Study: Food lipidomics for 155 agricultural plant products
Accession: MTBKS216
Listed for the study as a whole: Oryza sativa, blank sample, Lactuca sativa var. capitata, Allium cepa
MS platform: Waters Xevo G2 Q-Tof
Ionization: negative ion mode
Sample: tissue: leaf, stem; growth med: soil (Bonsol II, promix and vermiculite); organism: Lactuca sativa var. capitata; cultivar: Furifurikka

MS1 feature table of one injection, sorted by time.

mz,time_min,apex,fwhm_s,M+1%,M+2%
935.7415,7.57,2.5e2,3,-,-
1141.8755,7.57,1.9e2,3,-,-
793.4370,7.57,2.9e2,3,-,-
601.5477,7.58,5.9e2,2,-,-
697.4872,7.58,5.5e2,4,-,-
1445.9308,7.58,4.1e2,2,-,-
870.6149,7.58,3.6e2,3,-,-
1447.9501,7.58,3.5e2,3,-,-
969.7827,7.58,2.8e2,2,-,-
142.8808,7.58,2.3e2,4,-,-
939.5255,7.58,2.2e2,3,-,-
322.7147,7.58,1.9e2,2,-,-
162.8380,7.58,1.7e2,2,-,-
1115.8356,7.58,3.1e2,1,-,-
670.4656,7.59,2.5e2,3,-,-
939.5474,7.59,1.8e2,2,-,-
669.4523,7.59,7.0e2,13,-,-
857.6874,7.59,3.8e2,1,-,-
955.7576,7.60,5.4e2,1,64,-
320.7206,7.60,2.0e2,3,-,-
729.4261,7.60,2.0e2,3,-,-
692.4318,7.60,4.6e2,1,-,-
938.5470,7.60,5.7e2,2,-,-
722.9699,7.60,2.0e2,2,59,-
142.8852,7.60,1.6e2,1,-,-
195.8105,7.61,5.0e2,2,-,-
758.4545,7.61,1.9e2,5,-,-
757.4492,7.61,1.7e2,1,-,-
1449.9682,7.61,1.7e2,2,-,-
187.9408,7.61,1.6e2,3,-,-
197.8110,7.61,4.0e2,2,-,-
951.5055,7.62,7.0e2,2,-,-
1444.9586,7.62,1.8e2,1,-,-
150.0647,7.62,1.7e2,3,-,-
1524.1336,7.62,4.3e2,2,-,-
791.4173,7.62,1.6e2,2,-,-
134.0363,7.63,2.4e2,3,-,-
793.4371,7.63,3.2e2,1,44,-
691.4250,7.63,2.8e2,2,-,-
758.4743,7.63,2.0e2,1,-,-
136.0506,7.63,2.1e2,1,-,-
110.0385,7.63,1.7e2,2,-,-
723.4863,7.64,1.6e2,2,-,-
697.4760,7.64,6.8e2,3,-,-
937.5399,7.64,4.0e2,4,-,-
197.8086,7.65,5.9e2,2,-,-
756.4451,7.65,2.3e2,1,-,-
951.5213,7.65,1.9e2,1,-,-
589.5625,7.65,1.8e2,1,-,-
753.4234,7.65,1.7e2,2,-,-
734.4517,7.65,1.6e2,1,-,-
142.8816,7.65,2.8e2,2,-,-
1443.9336,7.65,2.5e2,4,-,-
692.4238,7.65,2.3e2,2,-,-
699.4907,7.66,1.9e2,2,-,-
769.4195,7.66,1.7e2,2,-,-
691.4365,7.66,5.8e2,1,-,-
1445.9351,7.66,1.6e2,1,-,-
939.5277,7.67,2.4e2,2,-,-
952.5067,7.67,1.8e2,3,-,-
791.4151,7.67,3.1e2,2,-,-
138.0232,7.68,2.4e2,1,-,-
842.5933,7.68,2.0e2,2,-,-
669.4420,7.68,3.8e2,2,-,-
320.7140,7.68,5.7e2,1,-,-
793.4334,7.68,3.4e2,2,-,-
747.6005,7.68,3.0e2,1,-,-
669.4583,7.69,6.0e2,3,-,-
1445.9177,7.69,2.6e2,1,-,-
739.4512,7.69,2.4e2,2,-,-
633.6135,7.69,2.4e2,2,-,-
746.6009,7.69,2.2e2,3,-,-
756.4485,7.69,2.0e2,1,-,-
969.7846,7.70,3.9e2,3,59,-
144.8812,7.70,2.8e2,8,-,-
699.4982,7.70,2.0e2,2,-,-
106.0397,7.70,2.0e2,3,-,-
673.4868,7.71,3.2e2,2,-,-
870.6193,7.71,2.4e2,2,-,-
826.5654,7.72,1.6e2,2,-,-
195.8114,7.72,3.9e2,2,-,-
142.8824,7.72,2.2e2,1,-,-
148.0537,7.72,1.8e2,2,-,-
746.5890,7.72,1.7e2,2,-,-
1445.9486,7.73,3.3e2,2,-,-
187.9442,7.73,2.8e2,1,-,-
127.0490,7.74,3.5e2,2,-,-
1142.8923,7.74,1.9e2,1,-,-
791.3992,7.74,3.2e2,1,-,-
734.4510,7.74,3.0e2,2,-,-
756.4469,7.74,1.8e2,1,-,-
107.0215,7.74,1.5e2,3,-,-
938.5409,7.75,3.4e2,2,-,-
157.9301,7.75,2.3e2,2,-,-
590.5511,7.75,2.2e2,1,-,-
1448.9688,7.75,2.2e2,3,-,-
201.9573,7.75,1.7e2,2,-,-
670.4411,7.75,4.6e2,2,-,-
673.4738,7.75,3.7e2,2,-,-
197.8069,7.75,3.2e2,6,-,-
148.0540,7.75,3.0e2,1,-,-
958.7736,7.76,3.7e2,2,-,-
485.2844,7.76,2.9e2,2,-,-
756.4316,7.76,2.4e2,1,-,-
123.0575,7.76,3.6e2,2,-,-
124.0511,7.76,2.3e2,2,-,-
769.4450,7.77,1.8e2,1,62,-
952.5089,7.77,4.6e2,1,-,-
589.5521,7.77,1.6e2,3,-,-
691.4337,7.78,3.5e2,6,-,-
975.8134,7.78,3.3e2,3,-,-
139.0095,7.78,2.3e2,3,-,-
976.8294,7.78,2.0e2,2,-,-
100.9318,7.78,1.7e2,4,-,-
158.9725,7.79,2.2e2,1,-,-
951.5212,7.79,1.6e2,2,-,-
180.8378,7.80,4.5e2,4,-,-
106.0418,7.80,1.9e2,3,-,-
1447.9722,7.80,2.1e2,2,-,-
669.4453,7.81,5.3e2,6,-,-
661.6496,7.81,1.7e2,6,-,-
199.8049,7.81,2.5e2,3,-,-
939.5316,7.81,1.8e2,4,-,-
197.8110,7.82,5.0e2,4,-,-
673.4767,7.82,1.6e2,4,-,-
957.7721,7.82,3.9e2,4,-,-
938.5463,7.82,2.4e2,4,-,-
670.4479,7.83,2.3e2,5,-,-
769.4277,7.83,2.1e2,3,-,-
199.7996,7.83,1.8e2,3,-,-
747.6080,7.83,1.7e2,2,-,-
975.7705,7.83,1.6e2,4,-,-
142.8865,7.84,2.1e2,4,-,-
756.4610,7.86,1.7e2,3,-,-
969.7814,7.86,4.2e2,4,-,-
673.4671,7.86,2.2e2,4,-,-
937.5291,7.87,3.3e2,4,-,-
144.8818,7.87,3.2e2,7,-,-
197.8066,7.87,2.5e2,4,-,-
485.2827,7.88,3.0e2,2,-,-
957.7590,7.88,1.8e2,3,-,-
127.0534,7.88,1.7e2,1,-,-
793.4146,7.88,3.1e2,3,-,-
758.4485,7.88,2.8e2,3,-,-
694.4524,7.89,6.0e2,1,-,-
958.7728,7.89,2.1e2,1,-,-
669.4616,7.89,4.4e2,2,-,-
1117.8777,7.89,3.5e2,1,-,-
969.7665,7.90,4.0e2,1,-,-
130.0392,7.90,3.0e2,4,-,-
691.4328,7.90,2.7e2,3,-,-
322.7085,7.90,2.1e2,4,-,-
672.4692,7.90,6.4e2,4,-,-
142.8828,7.90,2.6e2,2,-,-
187.9431,7.90,2.6e2,2,-,-
139.0067,7.91,1.9e2,3,-,-
1118.8643,7.91,3.6e2,2,-,-
802.5719,7.91,2.3e2,2,-,-
1117.8900,7.92,4.2e2,4,-,-
669.4509,7.93,5.4e2,4,-,-
937.5323,7.93,3.2e2,3,-,-
219.8415,7.93,1.8e2,2,-,-
1117.8665,7.93,4.8e2,2,-,-
144.8824,7.93,3.5e2,2,-,-
106.0415,7.94,2.3e2,1,-,-
973.7854,7.94,3.8e2,6,-,-
1118.8936,7.94,3.4e2,7,-,-
320.7160,7.94,2.6e2,3,-,-
698.4720,7.94,2.0e2,2,-,-
938.5405,7.95,2.8e2,1,-,-
226.8983,7.95,2.7e2,1,-,-
123.0559,7.95,1.8e2,4,-,-
792.4121,7.95,1.7e2,2,-,-
670.4548,7.95,3.1e2,2,-,-
125.0386,7.96,3.4e2,1,-,-
963.7688,7.96,3.0e2,2,-,-
148.0501,7.96,1.8e2,2,-,-
769.4360,7.97,2.5e2,1,-,-
693.4557,7.97,6.3e2,3,-,-
134.0388,7.97,2.6e2,2,-,-
224.9003,7.98,2.1e2,2,-,-
485.2859,7.98,2.0e2,2,-,-
696.4733,7.98,5.9e2,4,-,-
974.7934,7.98,2.1e2,3,-,-
697.4861,7.98,4.7e2,2,-,-
963.7538,7.98,2.9e2,1,-,-
137.0378,7.98,2.8e2,1,-,-
826.5541,7.98,1.8e2,1,-,-
204.9357,7.99,2.1e2,3,-,-
699.4874,7.99,2.0e2,3,-,-
697.4781,7.99,5.6e2,4,-,-
673.4718,7.99,2.9e2,2,-,-
199.8041,7.99,1.6e2,2,-,-
142.8839,8.00,2.4e2,12,-,-
952.5219,8.00,1.9e2,1,-,-
973.8044,8.00,4.3e2,2,-,-
769.4525,8.00,3.8e2,2,-,-
670.4558,8.00,5.1e2,2,-,-
937.5413,8.00,2.5e2,4,-,-
195.8103,8.00,2.4e2,5,-,-
106.0402,8.00,1.7e2,1,-,-
694.4513,8.01,5.2e2,5,-,-
756.4387,8.01,2.3e2,3,-,-
748.6166,8.02,2.3e2,3,-,-
144.8810,8.02,3.3e2,2,-,-
137.0127,8.02,1.7e2,1,-,-
124.0527,8.02,1.6e2,3,-,-
672.4680,8.02,6.7e2,6,-,-
870.6160,8.02,3.0e2,3,-,-
939.5453,8.03,2.5e2,2,-,-
749.6193,8.03,2.2e2,1,-,-
182.8402,8.04,1.7e2,3,-,-
134.0405,8.04,2.8e2,2,-,-
793.4174,8.04,1.6e2,2,-,-
769.4281,8.05,3.3e2,2,-,-
791.4091,8.05,2.5e2,3,-,-
698.4769,8.05,2.2e2,2,-,-
199.8055,8.05,2.1e2,2,-,-
160.8415,8.05,3.1e2,2,-,-
195.8142,8.05,2.9e2,2,-,-
749.6053,8.06,2.2e2,1,-,-
320.7150,8.07,2.1e2,4,-,-
741.4630,8.07,1.6e2,1,-,-
758.4461,8.07,2.2e2,1,-,-
791.4242,8.07,2.1e2,1,-,-
691.4286,8.08,5.3e2,1,-,-
699.4902,8.08,3.2e2,4,-,-
734.4478,8.08,3.3e2,2,-,-
322.7056,8.08,2.7e2,3,-,-
937.5258,8.09,3.6e2,1,-,-
983.7779,8.09,2.1e2,6,-,-
694.4558,8.09,4.4e2,3,-,-
197.8015,8.09,3.3e2,1,-,-
691.4379,8.09,2.1e2,2,-,-
1445.9379,8.10,1.9e2,2,-,-
698.4855,8.10,3.7e2,2,-,-
729.4217,8.10,1.8e2,2,-,-
793.4543,8.11,4.4e2,1,-,-
673.4811,8.11,2.1e2,3,-,-
791.4137,8.11,2.0e2,2,-,-
124.0554,8.12,2.4e2,2,-,-
795.4347,8.12,1.8e2,1,-,-
937.5287,8.12,4.0e2,5,-,-
231.9286,8.12,2.2e2,1,-,-
134.0375,8.13,3.0e2,2,-,-
124.0518,8.13,2.7e2,5,-,-
320.7088,8.13,2.5e2,2,-,-
187.9422,8.13,2.0e2,2,-,-
951.4923,8.14,1.8e2,3,-,-
729.4331,8.14,1.7e2,3,-,-
146.9660,8.15,1.9e2,4,-,-
137.0085,8.15,2.1e2,1,-,-
697.4772,8.16,5.4e2,1,48,-
694.4527,8.16,5.3e2,7,-,-
197.8107,8.16,4.2e2,2,-,-
106.0415,8.16,2.0e2,2,-,-
199.8054,8.16,2.1e2,2,-,-
136.0513,8.16,1.6e2,2,-,-
157.9326,8.17,1.6e2,3,-,-
590.5882,8.17,3.5e2,1,-,-
123.0557,8.18,2.2e2,4,-,-
197.8075,8.18,3.7e2,2,-,-
670.4495,8.19,4.4e2,1,-,-
195.8123,8.19,4.0e2,2,-,-
691.4379,8.19,2.4e2,1,-,-
1447.9598,8.19,2.2e2,1,-,-
1049.8430,8.20,2.6e2,1,-,-
123.0589,8.20,2.6e2,2,-,-
142.8770,8.20,1.9e2,2,-,-
322.7118,8.21,4.8e2,2,-,-
985.7798,8.21,2.0e2,1,-,-
148.0503,8.21,1.9e2,2,-,-
139.0086,8.21,1.9e2,3,-,-
758.4608,8.21,1.7e2,3,-,-
756.4525,8.21,3.0e2,3,-,-
670.4714,8.22,1.9e2,2,-,-
195.8106,8.22,3.2e2,2,-,-
937.5333,8.22,2.2e2,2,-,-
144.8822,8.23,3.3e2,3,-,-
142.8848,8.23,2.3e2,2,-,-
197.8119,8.24,3.1e2,2,-,-
187.9402,8.24,1.9e2,3,-,-
694.4617,8.24,6.2e2,5,-,-
182.8362,8.24,4.0e2,2,-,-
691.4383,8.24,3.4e2,2,-,-
691.4306,8.25,4.2e2,1,-,-
673.4701,8.26,5.9e2,2,-,-
197.8081,8.26,3.4e2,3,-,-
106.0397,8.26,2.1e2,2,-,-
951.5056,8.26,1.8e2,2,-,-
590.6041,8.27,6.1e2,3,-,-
110.0345,8.27,1.6e2,2,-,-
1108.8709,8.27,2.2e2,2,-,-
698.4957,8.27,2.1e2,1,-,-
938.5472,8.28,2.6e2,1,-,-
123.0571,8.28,2.7e2,2,-,-
769.4360,8.28,2.2e2,2,-,-
591.5959,8.28,1.8e2,2,-,-
673.4825,8.28,3.4e2,1,-,-
219.8456,8.28,1.8e2,2,-,-
139.0055,8.28,1.5e2,2,-,-
755.4414,8.29,3.5e2,1,-,-
670.4573,8.29,2.8e2,2,-,-
322.7213,8.30,2.3e2,6,-,-
485.2839,8.30,1.6e2,2,-,-
139.0096,8.30,3.3e2,2,-,-
937.5305,8.30,2.9e2,2,-,-
793.4326,8.30,2.3e2,2,-,-
729.4264,8.30,1.8e2,2,-,-
791.4143,8.31,2.6e2,2,-,-
197.8087,8.32,3.0e2,2,-,-
144.8800,8.32,2.8e2,2,-,-
684.6423,8.33,5.6e2,1,-,-
320.7100,8.33,2.8e2,2,-,-
123.0544,8.33,2.3e2,3,-,-
663.6707,8.33,1.7e2,2,-,-
683.6358,8.33,3.6e2,2,-,-
699.4789,8.33,2.9e2,2,-,-
673.4730,8.34,3.7e2,3,-,-
670.4484,8.34,3.2e2,2,-,-
182.8367,8.34,2.3e2,1,-,-
563.5798,8.34,4.4e2,1,-,-
937.5159,8.34,2.5e2,2,-,-
187.9390,8.34,1.9e2,2,-,-
134.0386,8.34,1.6e2,3,-,-
430.6356,8.35,3.6e2,1,-,-
322.7121,8.35,1.7e2,3,-,-
669.4341,8.35,7.0e2,2,-,-
197.8048,8.36,4.5e2,1,-,-
769.4465,8.36,2.7e2,2,-,-
952.5038,8.36,1.6e2,1,-,-
109.0433,8.36,5.5e2,7,-,-
144.8839,8.36,3.9e2,3,-,-
697.4811,8.37,5.7e2,3,-,-
815.4183,8.37,1.9e2,2,-,-
124.0512,8.37,1.7e2,1,-,-
734.4570,8.37,1.6e2,2,-,-
939.5340,8.38,1.6e2,1,-,-
683.6391,8.38,4.3e2,1,-,-
758.4624,8.38,3.4e2,6,-,-
734.4488,8.38,1.6e2,2,-,-
137.0086,8.39,1.5e2,1,-,-
937.5383,8.39,2.3e2,1,-,-
106.0407,8.39,1.7e2,3,-,-
322.7205,8.40,1.9e2,2,-,-
197.8099,8.41,2.6e2,7,-,-
683.6191,8.41,2.4e2,2,-,-
697.4886,8.41,5.7e2,2,-,-
691.4422,8.41,2.7e2,2,-,-
694.4640,8.42,4.3e2,3,-,-
1011.8187,8.42,2.6e2,3,-,-
793.4203,8.42,2.4e2,1,-,-
199.8053,8.42,2.2e2,2,-,-
320.7142,8.42,2.2e2,2,-,-
937.5269,8.42,3.5e2,5,-,-
698.4777,8.42,2.0e2,9,-,-
1021.8386,8.43,3.5e2,1,-,-
999.8248,8.43,1.9e2,2,-,-
1022.8175,8.43,1.6e2,1,-,-
109.0406,8.43,6.9e2,2,-,-
673.4788,8.44,3.3e2,3,-,-
144.8841,8.44,3.2e2,1,-,-
106.0427,8.44,2.1e2,1,-,-
1021.8232,8.44,2.0e2,2,-,-
729.4216,8.44,1.8e2,2,-,-
734.4687,8.45,1.7e2,3,-,-
734.4554,8.45,2.1e2,3,-,-
485.2783,8.45,1.8e2,3,-,-
739.4582,8.45,1.8e2,1,-,-
938.5340,8.45,2.7e2,4,-,-
791.4167,8.45,2.3e2,2,-,-
697.4770,8.46,3.6e2,1,-,-
732.4425,8.47,3.5e2,2,-,-
769.4380,8.47,2.4e2,2,-,-
789.4093,8.47,2.3e2,2,-,-
187.9404,8.47,1.9e2,4,-,-
187.9454,8.48,1.8e2,2,-,-
197.8062,8.50,2.8e2,4,-,-
699.4899,8.50,2.6e2,2,-,-
110.0393,8.50,2.4e2,3,-,-
123.0562,8.50,1.7e2,3,-,-
322.7186,8.50,1.8e2,1,-,-
692.4405,8.50,1.7e2,4,-,-
755.5695,8.51,1.8e2,1,-,-
144.8806,8.51,4.3e2,1,-,-
219.8485,8.51,1.7e2,2,-,-
791.4162,8.52,2.6e2,4,-,-
106.0388,8.52,1.7e2,5,-,-
696.4721,8.52,6.4e2,4,-,-
320.7136,8.52,2.4e2,4,-,-
199.8013,8.52,2.1e2,4,-,-
729.4198,8.53,2.2e2,1,-,-
134.0381,8.53,1.8e2,2,-,-
697.4725,8.54,4.9e2,8,-,-
757.4460,8.54,1.7e2,2,-,-
136.0526,8.54,2.5e2,1,-,-
699.5017,8.55,1.7e2,5,-,-
187.9447,8.55,1.6e2,2,-,-
142.8836,8.56,2.8e2,3,-,-
130.0421,8.56,1.7e2,3,-,-
